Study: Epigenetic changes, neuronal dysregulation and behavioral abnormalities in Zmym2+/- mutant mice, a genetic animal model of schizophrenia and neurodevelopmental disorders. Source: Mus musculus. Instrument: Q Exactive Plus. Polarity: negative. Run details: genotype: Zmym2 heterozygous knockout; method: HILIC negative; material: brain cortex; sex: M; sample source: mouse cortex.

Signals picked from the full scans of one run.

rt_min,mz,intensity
3.81,299.990,2.3e5
3.81,283.006,1.1e5
3.81,159.078,1.1e5
3.81,318.131,1.6e5
3.81,143.046,1.5e5
3.82,189.034,3.3e5
3.82,165.838,2.4e5
3.82,146.983,2.3e5
3.82,88.820,2.0e5
3.82,205.029,1.5e5
3.82,154.018,2.0e5
3.82,74.940,1.8e5
3.83,129.039,1.4e6
3.83,128.999,1.0e6
3.83,293.034,5.4e5
3.83,155.046,2.9e5
3.83,280.979,2.2e5
3.83,100.040,1.1e5
3.83,463.265,1.1e5
3.83,222.012,7.3e5
3.83,160.062,7.2e5
3.83,130.996,6.9e5
3.83,103.059,4.9e5
3.83,115.021,4.8e5
3.83,148.991,3.3e5
3.83,300.987,2.4e5
3.83,546.304,2.0e5
3.83,339.035,1.8e5
3.83,327.016,1.8e5
3.83,304.946,1.6e5
3.83,194.994,1.5e5
3.83,211.040,1.1e5
3.83,73.125,1.1e5
3.83,203.104,1.5e5
3.84,126.020,6.7e5
3.84,106.981,5.0e5
3.84,116.035,4.4e5
3.84,350.110,3.6e5
3.84,128.040,1.7e5
3.84,172.830,1.4e5
3.84,228.161,1.3e5
3.84,335.080,1.2e6
3.84,94.925,1.2e6
3.84,70.946,9.8e5
3.84,72.943,8.1e5
3.84,199.805,6.9e5
3.84,225.026,6.6e5
3.84,321.131,5.1e5
3.84,464.302,3.9e5
3.84,166.999,3.4e5
3.84,227.023,2.7e5
3.84,142.999,2.7e5
3.84,344.147,2.6e5
3.84,461.269,2.6e5
3.84,163.840,2.3e5
3.84,249.038,2.1e5
3.84,528.283,1.7e5
3.84,532.326,1.2e5
3.85,525.349,9.8e5
3.85,582.282,5.4e5
3.85,247.041,5.2e5
3.85,487.284,5.0e5
3.85,162.839,4.8e5
3.85,325.019,3.1e5
3.85,99.009,2.9e5
3.85,293.176,2.9e5
3.85,504.304,2.4e5
3.85,145.051,2.3e5
3.85,527.289,2.0e5
3.85,268.801,1.5e5
3.85,168.837,1.5e5
3.85,132.993,1.2e5
3.85,584.245,1.2e5
3.85,660.260,1.2e5
3.85,160.842,5.8e5
3.85,164.836,2.1e5
3.85,245.030,2.0e5
3.85,304.152,1.6e5
3.85,132.013,1.5e5
3.85,236.106,1.3e5
3.86,129.019,1.3e6
3.86,223.029,5.9e5
3.86,135.895,1.1e5
3.86,134.895,8.8e5
3.86,526.286,5.3e5
3.86,174.017,4.8e5
3.86,334.083,3.1e5
3.86,531.323,3.1e5
3.86,96.922,2.1e5
3.86,146.867,1.7e5
3.86,319.056,1.5e5
3.86,218.414,1.4e5
3.87,201.802,2.0e5
3.87,444.242,1.2e5
3.87,332.058,1.2e5
3.87,317.059,1.2e5
3.87,503.279,1.9e5
3.87,144.870,1.7e5
3.87,303.234,1.3e5
3.87,82.030,1.3e6
3.87,144.030,7.8e5
3.87,322.078,6.8e5
3.87,254.080,4.1e5
3.87,231.099,4.1e5
3.87,278.070,3.3e5
3.87,212.024,2.2e5
3.87,217.791,2.0e5
3.87,468.362,2.0e5
3.87,219.101,1.9e5
3.87,111.020,1.6e5
3.87,296.081,1.4e5
3.87,529.293,1.3e5
3.87,132.868,1.3e5
3.87,292.086,1.3e5
3.87,260.060,1.3e5
3.87,208.846,1.2e5
3.87,256.077,1.1e5
3.88,197.808,1.4e6
3.88,204.088,5.1e5
3.88,129.032,4.2e5
3.88,110.985,3.1e5
3.88,136.892,2.9e5
3.88,150.887,2.0e5
3.88,361.174,1.5e5
3.88,321.081,1.5e5
3.88,190.072,1.5e5
3.88,272.089,1.2e5
3.88,247.094,1.2e5
3.88,267.146,1.1e5
3.88,95.996,1.3e5
3.89,114.020,1.3e6
3.89,95.025,2.3e5
3.89,173.057,2.6e5
3.89,400.055,2.4e5
3.89,268.086,1.9e5
3.89,219.846,1.4e5
3.89,210.843,1.1e5
3.90,123.992,9.2e5
3.90,345.142,3.5e5
3.90,203.068,1.8e5
3.90,74.024,1.6e5
3.90,123.056,1.2e5
3.90,286.912,1.1e6
3.90,233.925,1.0e6
3.90,124.999,8.4e5
3.90,234.922,5.4e5
3.90,97.988,4.6e5
3.90,73.030,4.2e5
3.90,288.909,4.1e5
3.90,268.902,3.8e5
3.90,152.884,2.5e5
3.90,170.834,1.9e5
3.90,281.249,1.5e5
3.90,287.912,1.5e5
3.91,292.892,8.4e5
3.91,310.903,8.1e5
3.91,246.941,4.1e5
3.91,119.947,2.5e5
3.91,370.869,2.5e5
3.91,293.891,1.6e5
3.91,311.902,1.5e5
3.91,95.025,1.5e5
3.91,364.890,1.3e5
3.91,294.889,1.1e5
3.91,346.879,1.2e5
3.92,302.001,2.3e5
3.92,208.985,2.2e5
3.92,129.032,3.5e5
3.92,300.040,3.0e5
3.92,99.009,2.4e5
3.93,185.994,8.7e5
3.93,379.979,1.2e5
3.93,76.970,5.8e5
3.93,75.009,1.5e5
3.94,279.060,8.2e5
3.94,210.039,2.2e5
3.94,275.032,1.6e5
3.94,150.017,1.3e5
3.94,213.013,8.0e5
3.94,160.912,5.6e5
3.94,122.976,2.2e5
3.94,103.040,7.0e5
3.94,183.024,6.7e5
3.94,73.030,6.6e5
3.94,140.018,3.4e5
3.94,156.067,2.7e5
3.94,282.071,2.6e5
3.96,123.992,1.3e6
3.96,152.996,6.1e5
3.96,94.981,5.4e5
3.96,169.062,1.8e5
3.96,83.014,1.7e5
3.96,111.009,1.4e5
3.96,216.024,1.4e5
3.96,97.988,5.8e5
3.96,149.046,4.5e5
3.96,95.997,2.0e5
3.96,134.000,1.9e5
3.96,147.030,1.1e5
3.97,158.912,5.7e5
